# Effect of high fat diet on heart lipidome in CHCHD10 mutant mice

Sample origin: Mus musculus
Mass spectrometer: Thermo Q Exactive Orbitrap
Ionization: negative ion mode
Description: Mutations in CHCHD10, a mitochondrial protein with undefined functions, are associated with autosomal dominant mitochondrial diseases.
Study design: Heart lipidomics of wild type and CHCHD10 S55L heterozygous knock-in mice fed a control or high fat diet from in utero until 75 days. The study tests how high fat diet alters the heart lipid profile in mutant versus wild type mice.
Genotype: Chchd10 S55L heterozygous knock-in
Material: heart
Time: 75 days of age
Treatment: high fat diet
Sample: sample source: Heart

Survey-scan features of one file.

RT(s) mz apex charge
975 309.170 4.7e4 -
975 277.144 3.6e4 -
976 855.491 1.4e5 -
976 822.566 6.0e4 -
976 775.523 5.0e4 -
976 379.268 4.9e4 -
976 346.055 4.9e4 -
976 854.476 4.5e4 -
976 923.476 3.8e4 -
976 271.227 3.3e4 -
977 789.526 2.0e5 -
977 906.488 1.3e5 1
977 297.152 1.2e5 -
977 828.473 5.4e4 1
977 1180.739 4.4e4 -
977 804.518 4.3e4 -
977 974.476 4.2e4 -
977 830.496 4.0e4 -
977 1062.511 3.8e4 -
978 784.514 7.1e4 -
978 849.533 6.5e4 -
979 951.528 1.6e5 1
979 1473.079 1.2e5 1
979 721.479 1.0e5 1
979 873.512 8.8e4 -
979 886.505 6.0e4 -
979 844.550 5.5e4 -
979 340.202 5.1e4 -
979 689.005 3.9e4 -
980 799.536 2.4e5 -
980 818.517 2.4e5 1
980 767.519 1.7e5 1
980 1553.126 1.6e5 1
980 945.510 1.4e5 -
980 1454.098 1.2e5 1
980 836.581 8.9e4 -
980 906.616 8.4e4 -
980 879.531 8.1e4 -
980 1013.498 6.8e4 -
980 1441.078 6.4e4 1
